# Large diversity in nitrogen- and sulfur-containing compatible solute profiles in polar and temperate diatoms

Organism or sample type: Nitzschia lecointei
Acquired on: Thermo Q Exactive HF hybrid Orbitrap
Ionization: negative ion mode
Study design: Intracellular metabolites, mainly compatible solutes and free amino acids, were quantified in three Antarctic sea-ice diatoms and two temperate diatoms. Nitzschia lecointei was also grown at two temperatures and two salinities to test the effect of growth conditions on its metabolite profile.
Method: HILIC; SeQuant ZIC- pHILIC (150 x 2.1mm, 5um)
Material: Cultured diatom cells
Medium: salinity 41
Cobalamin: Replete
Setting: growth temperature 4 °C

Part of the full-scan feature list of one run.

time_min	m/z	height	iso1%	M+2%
10.51	289.070	1.3e6	12	37
10.56	61.987	2.8e6	-	-
10.60	154.017	8.0e5	-	-
10.62	234.135	3.4e6	11	-
10.63	175.061	3.7e6	8	-
10.66	121.028	2.3e6	9	-
10.66	76.969	2.1e6	-	-
10.66	241.012	1.3e6	10	-
10.68	165.019	6.5e6	8	-
10.68	135.029	1.5e6	-	-
10.69	316.163	8.5e5	17	-
10.71	94.979	1.6e7	-	-
10.75	61.987	3.3e6	-	-
10.77	172.957	3.8e6	-	-
10.77	155.058	2.0e6	8	-
10.77	154.947	1.8e6	-	-
10.77	154.061	1.5e6	10	10
10.79	95.979	7.7e5	-	-
10.81	267.073	1.6e6	13	-
10.85	60.983	1.2e6	-	-
10.99	61.987	3.3e6	-	-
10.99	61.000	1.2e6	-	-
10.99	60.967	1.1e6	-	-
11.02	131.045	4.4e6	5	-
11.15	272.173	2.6e6	-	-
11.15	127.050	1.7e6	6	-
11.16	145.061	1.9e7	6	-
11.16	213.078	5.1e6	-	-
11.16	61.987	3.2e6	-	-
11.16	128.034	1.3e6	-	-
11.16	241.012	1.2e6	-	-
11.16	60.983	1.1e6	-	-
11.22	106.040	1.2e7	6	2
11.22	107.035	3.7e6	6	-
11.22	83.024	3.2e6	-	-
11.22	109.040	2.6e6	-	-
11.22	91.029	1.9e6	-	-
11.22	132.056	1.8e6	-	-
11.22	65.013	1.8e6	-	-
11.22	145.051	1.8e6	-	-
11.22	68.013	1.2e6	-	-
11.22	92.024	1.1e6	-	-
11.22	120.056	1.0e6	-	-
11.22	136.051	9.0e5	-	-
11.22	131.035	8.7e5	-	-
11.22	148.051	8.7e5	-	-
11.22	150.066	8.5e5	-	-
11.22	122.035	8.0e5	-	-
11.22	82.040	7.9e5	-	-
11.22	82.029	7.9e5	-	-
11.22	105.045	7.9e5	-	-
11.22	163.062	7.8e5	-	-
11.22	134.035	7.8e5	-	-
11.23	188.056	4.5e6	8	-
11.23	60.983	1.1e6	-	-
11.31	61.001	1.1e6	-	-
11.34	65.013	1.1e6	-	-
11.42	60.967	8.1e5	-	-
11.45	104.034	7.4e5	-	-
11.46	351.041	1.2e6	15	-
11.54	318.096	7.1e6	9	-
11.54	256.096	2.9e6	9	-
11.54	78.958	8.9e5	-	-
11.55	197.022	2.6e6	6	-
11.57	171.006	9.9e6	4	-
11.58	317.055	8.6e6	10	2
11.58	128.034	5.4e6	-	-
11.58	60.983	1.3e6	-	-
11.58	174.040	1.2e6	-	-
11.58	403.149	1.0e6	16	-
11.60	146.045	3.6e7	5	1
11.60	106.040	6.2e6	-	-
11.60	102.055	4.9e6	5	-
11.60	107.035	1.9e6	-	-
11.60	132.056	1.3e6	-	-
11.60	91.029	9.3e5	-	-
11.64	164.011	7.1e5	-	-
11.70	329.031	1.3e6	-	-
11.72	61.001	1.3e6	-	-
11.72	65.013	7.5e5	-	-
11.75	83.024	1.3e6	-	-
11.76	61.987	2.8e6	-	-
11.76	214.048	2.4e6	6	-
11.81	88.039	7.9e5	-	-
11.82	132.029	8.0e6	4	-
11.90	242.080	3.3e6	8	-
11.92	60.967	9.4e5	-	-
11.93	83.024	1.7e6	-	-
11.95	145.051	8.3e5	-	-
11.96	147.029	1.2e6	-	-
11.98	145.013	1.9e7	6	1
11.98	121.043	7.5e6	5	-
11.98	101.023	6.8e6	6	-
11.98	117.018	4.0e6	3	-
11.98	171.015	1.2e6	-	-
11.99	60.983	1.1e6	-	-
11.99	167.997	1.1e6	-	-
12.11	65.013	1.4e6	-	-
12.12	61.987	3.0e6	-	-
12.22	193.071	4.8e6	10	-
12.23	60.983	1.4e6	-	-
12.31	61.987	2.9e6	-	-
12.31	60.008	1.7e6	9	-
12.31	74.993	1.3e6	-	-
12.33	165.019	1.8e6	-	-
12.38	168.042	7.5e5	-	-
12.39	60.983	1.2e6	-	-
12.50	133.013	2.8e6	-	-
12.52	61.000	1.3e6	-	-
12.55	61.001	1.2e6	-	-
12.58	133.013	3.4e6	5	-
12.62	106.040	9.2e6	5	-
12.62	107.035	3.0e6	-	-
12.62	61.987	2.8e6	-	-
12.62	109.040	2.6e6	-	-
12.62	83.024	2.5e6	-	-
12.62	132.056	1.7e6	-	-
12.62	91.029	1.5e6	-	-
12.62	145.051	1.4e6	-	-
12.62	65.013	1.1e6	-	-
12.62	68.013	9.6e5	-	-
12.62	92.024	9.4e5	-	-
12.62	82.029	8.5e5	-	-
12.62	148.051	8.1e5	-	-
12.62	105.045	7.2e5	-	-
12.68	90.970	9.1e5	-	-
12.74	61.987	2.6e6	-	-
12.78	134.046	7.7e5	-	-
12.85	60.983	1.3e6	-	-
12.85	65.013	7.8e5	-	-
12.91	415.146	9.3e6	17	4
12.91	478.142	1.0e6	17	-
13.01	60.967	9.5e5	-	-
13.02	171.991	1.2e6	-	-
13.07	61.001	1.2e6	-	-
13.13	302.147	5.3e6	13	-
13.14	273.157	2.5e6	12	-
13.14	61.017	7.1e5	-	-
13.23	301.163	7.6e7	11	1
13.24	603.334	2.2e6	23	-
13.24	60.983	1.2e6	-	-
13.24	323.133	7.3e5	-	-
13.30	399.131	2.5e6	11	-
13.33	61.000	1.2e6	-	-
13.39	65.013	1.0e6	-	-
13.39	92.024	9.6e5	-	-
13.39	68.013	9.3e5	-	-
13.42	140.976	1.1e7	-	-
13.42	95.983	6.8e6	-	-
13.45	97.958	1.1e6	-	-
13.48	118.941	1.1e6	-	-
13.50	61.995	9.9e6	-	-
13.50	497.098	1.3e6	-	-
13.50	61.017	1.1e6	-	-
13.52	60.967	1.1e6	-	-
13.53	97.205	1.0e6	-	-
13.55	216.897	1.5e6	-	-
13.55	97.010	1.3e6	-	-
13.55	60.983	1.3e6	-	-
13.55	61.001	7.4e5	-	-
13.56	96.941	2.6e6	-	-
13.58	97.958	1.4e7	-	-
13.58	97.206	1.2e6	-	-
13.58	174.937	9.2e5	-	-
13.58	81.952	8.1e5	-	-
13.59	96.959	1.8e9	0	5
13.59	194.927	3.0e8	-	-
13.59	196.923	2.8e7	-	-
13.59	79.956	8.1e6	-	-
13.59	195.927	4.7e6	-	-
13.59	216.909	3.9e6	-	-
13.59	176.916	3.6e6	-	-
13.59	96.713	1.2e6	-	-
13.59	198.919	7.2e5	-	-
13.61	314.865	7.7e6	14	26
13.61	196.931	4.9e6	-	-
13.61	330.842	1.9e6	-	-
13.62	292.895	1.4e6	-	-
13.62	61.000	1.3e6	-	-
13.64	96.870	8.6e5	-	-
13.65	96.942	2.1e6	-	-
13.65	176.997	2.1e6	-	-
13.65	96.909	1.9e6	-	-
13.65	91.029	1.3e6	-	-
13.65	97.008	9.8e5	-	-
13.65	195.931	8.7e5	-	-
13.69	96.976	2.1e6	-	-
13.69	61.001	1.3e6	-	-
13.70	60.984	1.2e6	-	-
13.73	301.163	9.4e5	-	-
13.73	483.083	9.2e5	-	-
13.75	385.116	8.3e5	-	-
13.77	106.040	8.9e6	9	-
13.77	107.035	3.6e6	-	-
13.77	145.051	1.4e6	-	-
13.77	65.013	1.1e6	-	-
13.77	128.034	1.0e6	-	-
13.77	131.035	9.4e5	-	-
13.77	92.024	8.3e5	-	-
13.77	68.013	8.3e5	-	-
13.80	60.992	7.0e8	-	-
13.80	118.941	1.2e6	-	-
13.81	62.996	7.6e6	-	-
13.81	287.148	2.1e6	13	-
13.83	136.939	1.6e6	18	14
13.83	97.964	7.9e5	-	-
13.86	83.024	2.3e6	-	-
13.89	88.987	3.5e6	-	-
13.90	60.983	1.4e6	-	-
13.98	60.983	1.3e6	-	-
14.01	111.008	1.2e6	-	-
14.03	191.019	1.2e7	7	2
14.06	212.989	7.9e5	-	-
14.08	212.075	4.8e7	-	-
14.08	214.071	2.1e6	-	-
14.08	80.964	8.2e5	-	-
14.09	91.029	1.1e6	-	-
14.09	118.040	9.6e5	-	-
14.17	60.983	1.1e6	-	-
14.17	105.045	1.0e6	-	-
14.17	68.013	9.5e5	-	-
14.17	82.029	8.0e5	-	-
14.19	106.040	1.0e7	6	-
14.19	107.035	3.3e6	-	-
14.19	109.040	2.9e6	5	-
14.19	83.024	2.5e6	-	-
14.19	132.056	1.7e6	-	-
14.19	91.029	1.4e6	-	-
14.19	145.051	1.3e6	-	-
14.19	120.056	9.0e5	-	-
14.19	92.024	9.0e5	-	-
14.19	136.051	8.8e5	-	-
14.19	148.051	8.7e5	-	-
14.19	131.035	8.3e5	-	-
14.19	122.035	8.1e5	-	-
14.19	134.035	7.8e5	-	-
14.22	65.013	9.3e5	-	-
14.29	130.040	9.5e5	-	-
14.29	121.051	8.0e5	-	-
14.37	61.001	1.3e6	-	-
14.40	61.001	1.2e6	-	-
14.41	94.979	2.2e6	-	-
14.43	60.983	1.1e6	-	-
14.45	131.035	7.6e5	-	-
14.48	194.927	2.4e6	-	-
14.54	194.927	6.1e6	-	-
14.54	60.983	1.1e6	-	-
14.67	106.040	6.9e6	-	-
14.67	145.051	7.6e5	-	-
14.76	61.002	8.0e5	-	-
14.78	116.927	9.8e5	-	-
14.79	83.024	1.8e6	-	-
14.81	60.967	8.5e5	-	-
14.84	61.987	2.0e6	-	-
14.88	65.013	1.0e6	-	-
14.88	145.051	9.4e5	-	-
14.95	60.983	1.3e6	-	-
14.99	120.056	7.6e5	-	-
15.02	83.024	2.1e6	-	-
15.18	61.001	8.6e5	-	-
15.26	82.029	7.5e5	-	-
15.30	60.983	1.2e6	-	-
15.32	106.040	9.6e6	-	-
15.32	107.035	3.2e6	-	-
15.32	109.040	2.9e6	-	-
15.32	83.024	2.6e6	-	-
15.32	65.013	2.3e6	-	-
15.32	91.029	1.5e6	-	-
15.32	145.051	1.5e6	-	-
15.32	92.024	1.3e6	-	-
15.32	68.013	1.2e6	-	-
15.32	136.051	9.0e5	-	-
15.32	82.040	8.6e5	-	-
15.32	163.062	8.5e5	-	-
15.32	66.009	8.4e5	-	-
15.32	122.035	7.3e5	-	-
15.33	586.308	8.1e5	28	-
15.33	60.967	7.7e5	-	-
15.41	145.051	1.3e6	-	-
15.41	65.013	1.1e6	-	-
15.41	148.051	9.7e5	-	-
15.41	66.009	7.2e5	-	-
15.46	60.967	1.0e6	-	-
15.52	60.983	1.4e6	-	-
15.55	209.009	1.6e6	10	-
15.58	131.035	1.0e6	-	-
15.58	165.019	8.1e5	-	-
15.58	118.040	7.7e5	-	-
15.60	68.013	7.9e5	-	-
15.66	61.001	1.3e6	-	-
15.70	60.983	1.2e6	-	-
15.74	60.983	1.2e6	-	-
15.77	61.001	1.4e6	-	-
15.80	120.056	8.0e5	-	-
15.84	132.056	1.7e6	-	-
15.84	145.051	1.1e6	-	-
15.84	121.051	7.9e5	-	-
15.95	60.983	1.3e6	-	-
15.95	60.967	8.1e5	-	-
16.03	109.040	2.8e6	5	-
16.03	65.013	1.9e6	-	-
16.03	145.051	1.2e6	-	-
16.03	68.013	1.1e6	-	-
16.03	148.051	1.0e6	-	-
16.03	82.029	8.0e5	-	-
16.03	134.035	7.1e5	-	-
16.17	60.967	7.8e5	-	-
16.23	60.983	1.2e6	-	-
16.25	106.040	7.5e6	-	-
16.25	107.035	2.3e6	4	-
16.25	109.040	2.1e6	5	-
16.25	83.024	2.0e6	-	-
16.25	65.013	1.1e6	-	-
16.25	145.051	8.7e5	-	-
16.25	148.051	7.4e5	-	-
16.34	74.993	1.8e6	-	-
16.34	60.983	1.2e6	-	-
16.45	106.040	9.1e6	-	-
16.45	132.056	1.9e6	-	-
16.45	131.035	1.1e6	-	-
16.45	130.040	1.0e6	-	-
16.45	105.045	9.2e5	-	-
16.45	120.056	8.9e5	-	-
16.45	121.051	8.6e5	-	-
16.45	157.051	8.5e5	-	-
16.45	134.035	8.0e5	-	-
16.45	171.067	7.4e5	-	-
16.45	118.040	7.2e5	-	-
16.53	107.035	2.9e6	-	-
16.53	145.051	1.2e6	-	-
16.53	136.051	8.6e5	-	-
16.53	122.035	7.5e5	-	-
16.53	163.062	7.3e5	-	-
16.56	83.024	1.8e6	-	-
16.61	60.983	1.2e6	-	-
16.64	65.013	1.7e6	-	-
16.64	92.024	8.2e5	-	-
16.64	60.967	7.2e5	-	-
16.67	60.983	1.1e6	-	-
16.69	74.993	1.6e6	-	-
16.72	96.959	2.9e6	-	-
16.73	60.983	1.1e6	-	-
16.76	90.970	1.3e6	-	-
16.83	96.959	2.9e6	-	-
16.84	106.040	7.2e6	-	-
16.84	83.024	2.7e6	-	-
16.84	109.040	2.5e6	-	-
16.84	107.035	2.5e6	-	-
16.84	68.013	1.2e6	-	-
16.95	61.001	1.2e6	-	-
17.05	60.983	1.3e6	-	-
17.11	106.040	6.8e6	-	-
17.11	107.035	1.9e6	-	-
17.11	145.051	8.7e5	-	-
17.15	61.000	1.1e6	-	-
17.20	94.979	1.7e6	-	-
17.37	60.983	1.3e6	-	-
17.51	61.000	1.3e6	-	-
17.55	60.983	1.2e6	-	-
17.56	106.040	5.6e6	-	-
17.58	107.036	9.8e5	-	-
17.61	61.001	1.4e6	-	-
17.65	60.008	1.6e6	-	-
17.69	96.959	1.7e6	-	-
17.69	65.013	8.0e5	-	-
17.70	106.040	7.6e6	-	-
17.70	145.051	1.1e6	-	-
17.72	131.035	8.5e5	-	-
17.72	120.056	7.9e5	-	-
17.72	105.045	7.4e5	-	-
17.78	60.983	1.3e6	-	-
17.79	60.967	7.1e5	-	-
17.83	107.035	2.6e6	6	-
17.83	132.056	1.5e6	-	-
17.83	94.979	1.4e6	-	-
17.83	145.051	9.7e5	-	-
17.87	60.983	9.4e5	-	-
17.92	96.959	1.9e6	-	-
17.95	83.024	2.8e6	-	-
17.95	145.051	1.5e6	-	-
17.95	65.013	1.4e6	-	-
17.95	68.013	1.0e6	-	-
17.95	92.024	8.5e5	-	-
17.95	148.051	8.1e5	-	-
17.95	82.029	8.0e5	-	-
17.95	136.051	7.6e5	-	-
18.08	96.959	1.8e6	-	-
18.08	131.035	1.2e6	-	-
18.08	148.051	9.3e5	-	-
18.08	118.040	8.4e5	-	-
18.09	90.970	1.4e6	-	-
18.14	60.983	1.4e6	-	-
18.14	61.001	7.4e5	-	-
18.19	94.979	1.4e6	-	-
18.31	61.000	1.3e6	-	-
18.33	109.040	2.3e6	8	-
18.34	106.040	8.1e6	5	-
18.34	107.035	3.0e6	-	-
18.34	91.029	1.4e6	-	-
18.34	145.051	1.0e6	-	-
